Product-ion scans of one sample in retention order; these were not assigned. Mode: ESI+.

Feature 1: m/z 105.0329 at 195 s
strong (>30%): 105.0323
medium (5-30%): 95.9930

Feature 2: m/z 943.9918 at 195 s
strong (>30%): 943.9943
medium (5-30%): 115.9704 233.0778 260.9108 288.0682 306.8273 340.0304 365.1380 371.0489 394.9608 414.7565 417.0654 444.7627 448.9355 470.0185 511.0025 533.1364 635.3255 664.3600 684.9484 770.0436
weak (<5%): 777.2039

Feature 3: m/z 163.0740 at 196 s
strong (>30%): 163.0733
medium (5-30%): 95.0516 105.0043 105.0206 105.0388 145.0684

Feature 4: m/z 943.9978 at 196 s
strong (>30%): 943.9904
medium (5-30%): 423.0787 521.8920 533.0154 558.1991 634.2322 823.4377 924.1614
weak (<5%): 153.0429 186.0676 317.9056 337.0818 405.9926 427.0888 472.9148 519.1344 538.8255 604.9132 631.2898 664.4007 736.9251 929.3585

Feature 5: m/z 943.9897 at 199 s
strong (>30%): 943.9937
medium (5-30%): 312.0648 321.1993 337.1042 386.9442 505.3085 644.9503 645.2252 662.3427 663.3020 663.3353 733.1045 789.1564 790.0256 938.9014
weak (<5%): 337.2314 638.3789 824.8829

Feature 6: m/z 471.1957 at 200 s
strong (>30%): 233.0838 261.1081
medium (5-30%): 156.8681 166.0202 233.0476 234.0798 238.9853 245.9295 261.0163 262.0753 262.1123 263.1083 337.1148 339.2152 345.2223 349.8856 370.9887 413.2526
weak (<5%): 365.1526 469.3253

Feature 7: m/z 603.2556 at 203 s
strong (>30%): 365.1331
medium (5-30%): 261.0667 261.1016 275.0818 321.2123 327.0020 337.0991 338.0874 365.0936 366.1028 366.1322
weak (<5%): 233.0806 233.9683 243.0910 279.0887 281.0813 283.0128 286.0702 337.0415 358.2388 395.0714 601.0593

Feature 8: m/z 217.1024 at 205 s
strong (>30%): 105.0325 160.9885 197.0223 217.1057
medium (5-30%): 113.9525 127.1149 178.9937 196.9961 198.1845 215.0261 215.2125
weak (<5%): 215.1827

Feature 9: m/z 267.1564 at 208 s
strong (>30%): 267.1547
medium (5-30%): 137.1307 163.0840 169.0976 181.0264 209.1140 212.0235 223.0973 244.0021 245.0419 245.0918 249.1438 265.1924
weak (<5%): 141.0808 165.1639 182.9931 205.0963 212.9486 229.0778 233.2359 245.0235 247.0733

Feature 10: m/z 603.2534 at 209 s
strong (>30%): 261.1075 365.1312
medium (5-30%): 163.0823 215.0301 227.1629 232.9681 261.0718 262.1165 265.1252 268.0604 289.0596 289.1674 316.0556 337.1031 337.1322 339.1890 339.2264 366.1348 371.2208 387.0246 410.0687 569.1724

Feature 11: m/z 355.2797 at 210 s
strong (>30%): 215.0144 355.2809
medium (5-30%): 149.0547 150.0418 179.1644 197.1152 206.9854 230.1308 233.1045 234.0810 295.0407 303.1861 304.1898 311.0459 313.0783 332.2148

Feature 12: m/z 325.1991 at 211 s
strong (>30%): 283.2626 325.1961
medium (5-30%): 97.1019 126.1038 145.9985 153.1240 163.0711 209.1881 227.0950 241.2040 265.2542 266.2437 267.1621 282.2810 283.0338 291.1274 296.1823 302.0752 307.1559 311.1874 313.0974 323.2262

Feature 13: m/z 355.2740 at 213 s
strong (>30%): 355.2784
medium (5-30%): 104.0542 137.1240 147.1149 163.0694 169.0388 193.0116 209.0638 222.1550 233.0706 234.0786 243.0630 296.2803 304.1783 339.1268 339.2166 353.1552
weak (<5%): 263.2310

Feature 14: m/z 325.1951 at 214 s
strong (>30%): 85.1038 110.0686 157.1081 163.1157 178.9971 181.0759 213.1758 214.1515 216.0134 227.1919 265.1267 265.2553 275.1411 283.2630 285.2622 285.2767 289.2653 303.0214 309.2142 314.0528 321.1303 323.1465

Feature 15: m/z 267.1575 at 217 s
strong (>30%): 207.1647 215.0131 249.1893 251.2050 263.0571
medium (5-30%): 250.1402

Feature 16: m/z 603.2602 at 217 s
strong (>30%): 365.1342
medium (5-30%): 216.0378 219.1223 259.1004 261.1106 271.1330 291.0946 309.1837 316.0892 327.0905 337.0224 337.1097 337.2016 338.1070 339.2155 366.0226 366.1453 407.0620 408.0568 410.0574 432.7197 560.3134

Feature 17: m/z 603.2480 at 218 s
strong (>30%): 261.1081 365.1292 366.1411
medium (5-30%): 193.0727 198.8956 224.9831 228.0407 243.0571 247.9255 285.0725 291.1085 291.1922 308.1808 322.1961 337.1039 337.1955 338.1059 339.2197 407.0350 409.0706 545.1285 563.1023

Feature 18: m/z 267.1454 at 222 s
strong (>30%): 81.0364 95.0833 97.1047 99.0384 128.9612 149.1299 151.0689 175.1126 196.9915 205.1662 237.7312 243.0734 245.0638 247.2266 249.1404 250.1481 251.1967 263.0977 265.1375
medium (5-30%): 159.0372

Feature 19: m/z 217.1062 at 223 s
strong (>30%): 217.1090
medium (5-30%): 105.0332 134.0067 153.1262 160.9894 172.0567 195.0748 197.0049 215.0180
weak (<5%): 201.9834

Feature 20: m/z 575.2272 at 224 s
strong (>30%): 337.0995 365.1323
medium (5-30%): 233.0715 261.1082 262.1121 337.0331 338.1107 366.1358
weak (<5%): 193.8215 262.0580 336.9858 338.0561 365.0384 367.0994 367.1433

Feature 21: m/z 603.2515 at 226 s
strong (>30%): 261.1056 365.1379
medium (5-30%): 95.0497 196.9724 233.0796 286.1691 292.1276 292.1847 301.1033 308.1858 319.0338 336.9860 337.1071 337.2119 366.0238 366.0862 366.1384 390.9967 427.9752 471.1386 490.3594 523.3965

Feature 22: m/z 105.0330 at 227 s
strong (>30%): 105.0330 105.0706
medium (5-30%): 105.1797

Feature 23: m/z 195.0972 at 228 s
strong (>30%): 195.1009
medium (5-30%): 177.0538

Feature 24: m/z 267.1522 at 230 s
strong (>30%): 97.0638 175.0036 202.9994 214.9413 223.0960 247.0942 249.1409

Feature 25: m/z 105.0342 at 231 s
strong (>30%): 105.0336
medium (5-30%): 103.0585

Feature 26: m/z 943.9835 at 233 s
strong (>30%): 943.9889
medium (5-30%): 193.1174 254.0619 281.1281 337.1187 446.9594 496.8326 645.2997 743.1243 782.9093 783.3295 860.9188 880.7819 883.5427 883.9445 940.3022
weak (<5%): 391.0950 633.1568 709.0266 741.0129 885.3704 923.5887

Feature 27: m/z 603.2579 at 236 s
strong (>30%): 365.1376
medium (5-30%): 149.0542 233.0842 258.8817 261.0797 261.1107 262.1067 273.0995 275.0936 285.0274 291.1068 291.2026 321.1393 337.1160 338.1097 366.0812 366.1409 491.0490 559.3311 601.4241
weak (<5%): 304.0146 396.1187

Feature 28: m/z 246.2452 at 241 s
strong (>30%): 97.0927 124.0780 149.1353 159.0915 169.0685 169.9845 205.0136 206.1444 211.1314 216.1377 217.0522 227.1805
medium (5-30%): 106.0786

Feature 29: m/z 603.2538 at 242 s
strong (>30%): 337.1025 365.1364 366.1432
medium (5-30%): 231.0673 233.0670 243.0867 261.1066 265.2527 288.9641 297.2174 304.9721 321.1850 321.2032 329.9216 337.0690 339.2260 358.2428 365.0263 366.0695 405.1992 408.0705 409.0592

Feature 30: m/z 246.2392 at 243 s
strong (>30%): 246.2388
medium (5-30%): 167.0731 197.0196 200.1810 227.0142 228.2383 231.0895 241.0482

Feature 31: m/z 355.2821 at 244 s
strong (>30%): 164.0788 209.1815 233.0785 253.0143 268.1258 279.1712 295.0915 303.1741 313.1446 340.1658 353.0684 353.0947

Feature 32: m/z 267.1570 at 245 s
strong (>30%): 267.1554
medium (5-30%): 111.0837 113.1303 127.1169 153.1094 173.0932 181.0249 183.0981 197.0180 205.2296 214.9898 215.0067 227.0390 238.0846 247.2127 249.1448 261.1008 265.2103

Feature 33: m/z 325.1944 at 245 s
strong (>30%): 199.1695 216.0110 227.2045 265.2352 275.1572 325.1981
medium (5-30%): 85.1008 164.9192 179.0248 181.1546 191.1821 205.0679 228.9984 275.0469 287.0543 297.1083 303.1591 307.1541 323.1815

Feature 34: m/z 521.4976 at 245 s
strong (>30%): 217.0656 337.1073
medium (5-30%): 105.0353 173.9875 211.0747 229.9219 248.9254 250.8951 250.9167 261.0416 303.9014 321.2127 321.9196 327.1768 338.1061 365.1414 405.1394 411.9490 424.4700 425.8756 433.9521 454.9296

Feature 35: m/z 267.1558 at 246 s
strong (>30%): 81.0402 97.0983 141.0968 141.1731 160.9930 178.1186 235.0876 249.1137 249.1872 251.1736 265.1619
medium (5-30%): 246.2619

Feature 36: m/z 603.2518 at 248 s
strong (>30%): 365.1341
medium (5-30%): 180.0101 261.0740 261.1060 262.1009 286.1386 295.9668 311.1641 324.2483 337.0973 337.1810 337.2142 345.0605 365.0675 365.9649 366.1371 390.7071 397.1153 418.1007 427.1270 446.9951 593.1235

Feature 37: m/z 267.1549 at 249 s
strong (>30%): 267.1566
medium (5-30%): 105.0373 187.1538 196.9526 233.0763 261.0525 263.0401 265.2599

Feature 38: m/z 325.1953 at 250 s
strong (>30%): 95.0864 105.0322 167.1352 177.1291 195.1672 199.2122 243.0546 247.2455 248.2422 265.2250 265.2477 266.2469 279.2382 280.8957 283.2339 285.2800 293.1270 300.9828 301.1063 302.1301 323.1737
medium (5-30%): 295.1294

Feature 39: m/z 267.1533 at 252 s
strong (>30%): 267.1561
medium (5-30%): 135.1194 169.0871 178.0253 198.0325 205.1981 248.2333 259.1187 263.0484
weak (<5%): 233.1256

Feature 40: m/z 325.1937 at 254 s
strong (>30%): 105.0162 115.0709 149.0568 168.1353 200.1528 207.0884 229.0556 237.1059 248.2367 265.2067 265.2476 266.2347 269.1308 277.0498 283.2646 302.9652 314.6589 323.1635
medium (5-30%): 160.1741 171.1463 247.2182

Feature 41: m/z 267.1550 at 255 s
strong (>30%): 93.0773 139.0753 152.1202 175.1033 195.0923 231.1337 245.0485 248.2550 261.9991

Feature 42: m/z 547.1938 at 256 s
strong (>30%): 337.1029
medium (5-30%): 233.0732 338.1098
weak (<5%): 234.0806 339.1072

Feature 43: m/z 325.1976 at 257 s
strong (>30%): 325.1961
medium (5-30%): 87.0765 93.0689 106.9759 120.0947 143.0930 164.0831 179.1088 217.0685 219.2114 224.1968 224.9989 258.2443 261.0487 269.1334 280.0656 283.1230 283.2680 302.0091 304.1363 323.1880
weak (<5%): 266.2518

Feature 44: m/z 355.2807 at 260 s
strong (>30%): 355.2838
medium (5-30%): 149.0647 163.0760 163.1312 233.2215 235.0496 237.1071 242.1399 246.0241 281.2129 303.1984 306.1821 307.0571 313.0702 321.1496 331.0581
weak (<5%): 260.1212

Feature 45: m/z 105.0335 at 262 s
strong (>30%): 105.0353 105.0711

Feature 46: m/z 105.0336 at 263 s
strong (>30%): 105.0326
medium (5-30%): 95.0464

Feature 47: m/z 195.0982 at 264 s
strong (>30%): 93.0603 125.9580 153.9557 158.1002

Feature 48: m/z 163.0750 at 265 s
strong (>30%): 163.0740
medium (5-30%): 105.0183

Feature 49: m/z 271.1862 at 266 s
strong (>30%): 271.1886
medium (5-30%): 117.0885 149.0604 171.1006 207.0412 211.0862 211.1414 229.1490 229.2240 231.0674 247.0362 252.2003
weak (<5%): 211.2050 217.1021 220.8821 237.1853 252.2627 255.1544 269.2425

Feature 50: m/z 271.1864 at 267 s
strong (>30%): 209.1734 211.2189 220.0883 229.1999 235.1608 239.9762 245.0153 247.2278

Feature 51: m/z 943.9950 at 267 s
strong (>30%): 943.9999
medium (5-30%): 125.0569 173.1360 203.1090 207.1316 212.1292 237.1584 277.0024 433.0959 433.9421 443.0987 498.9489 514.2167 541.2646 545.2883 560.0698 591.3511 629.1532 666.4249 789.9952 841.2100 916.9539

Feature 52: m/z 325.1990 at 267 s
strong (>30%): 325.1966
medium (5-30%): 149.1297 163.1516 167.0641 181.0021 191.1870 199.1551 209.1912 211.1555 212.1937 214.1976 225.0416 229.0220 247.2434 248.2426 265.2342 265.2570 304.8475 313.0990 323.1933 323.2350

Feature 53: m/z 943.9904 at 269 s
strong (>30%): 943.9969
medium (5-30%): 206.9474 233.1473 247.1218 261.1462 265.1563 295.0985 337.0704 337.1015 337.1233 417.2350 448.9987 481.2086 513.2918 628.1582 663.3793 677.9374 881.4290
weak (<5%): 367.0791 393.1072 664.1396 707.2723

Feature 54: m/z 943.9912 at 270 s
strong (>30%): 943.9896
medium (5-30%): 255.1459 315.1877 337.1016 354.1064 380.9939 416.9832 418.9521 454.1199 471.0385 579.8434 663.2421 941.6741
weak (<5%): 265.1397 340.9425 429.1376 524.3516 567.2691 596.1994 641.0428 663.3700 791.4276

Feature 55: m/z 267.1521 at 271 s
strong (>30%): 97.1016 132.9736 175.1143 180.0059 183.0709 197.0190 223.2068 227.2034 244.9769 249.1827 251.2002

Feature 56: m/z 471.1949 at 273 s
strong (>30%): 233.0716 261.1075
medium (5-30%): 135.1157 158.9032 196.9413 234.0003 234.0855 262.1089 263.1146 313.2030 337.0875 369.1433 378.1385 410.2722 419.0821 434.2133 469.1151
weak (<5%): 226.1732 299.1233 412.9268

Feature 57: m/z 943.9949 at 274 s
strong (>30%): 943.9922
medium (5-30%): 81.0715 123.0827 150.0910 212.1273 221.1163 233.0661 266.1467 337.0949 338.1038 357.0161 443.0366 504.1341 523.0438 577.0687 587.2507 603.0247 784.4549 812.2762 852.9823 885.0397 925.0793

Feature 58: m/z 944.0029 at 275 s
strong (>30%): 203.0282 206.1044 259.0110 337.0965 347.2097 395.4749 398.1223 408.1807 439.1731 489.0990 526.3243 533.0351 540.0644 615.7241 629.1809 632.2192 635.3424 663.3842 731.2505 774.4961 870.3244 911.5587

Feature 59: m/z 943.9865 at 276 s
strong (>30%): 943.9902
medium (5-30%): 167.0791 172.1195 203.0705 237.1495 249.9036 337.1113 339.2307 345.0762 346.9650 407.0515 551.0889 603.2476 634.3091
weak (<5%): 417.1057 499.9075 589.1896 591.0880 605.2406 657.8382 768.9332 770.8505

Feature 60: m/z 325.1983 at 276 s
strong (>30%): 325.1964
medium (5-30%): 115.0647 135.1159 247.0365 248.2602 265.2309 275.9159 283.2487 284.9047 291.1759 313.1019 323.2205

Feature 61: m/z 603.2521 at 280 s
strong (>30%): 365.1385
medium (5-30%): 233.0719 242.1520 261.1073 261.1456 268.0582 285.0411 291.1524 337.1041 341.1362 343.0896 365.0254 365.0575 366.1356 366.1708 369.2335 425.1570 601.5280
weak (<5%): 120.0854 155.0403 179.0076 267.1071

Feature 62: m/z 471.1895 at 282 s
strong (>30%): 261.1090
medium (5-30%): 98.0921 207.0066 233.0339 233.0674 234.0918 323.0393 337.0436 337.0754 343.1088 413.2665
weak (<5%): 217.0834 222.1031 309.1065 339.2148 372.2279

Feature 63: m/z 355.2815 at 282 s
strong (>30%): 355.2778
medium (5-30%): 169.1276 195.0135 195.0840 219.1214 233.0805 283.0129 303.1942 321.0869 325.7480 331.0758 331.2569 332.2074 353.0830
weak (<5%): 353.1869

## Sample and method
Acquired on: maXis
Method: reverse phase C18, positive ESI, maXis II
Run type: blank
Dataset: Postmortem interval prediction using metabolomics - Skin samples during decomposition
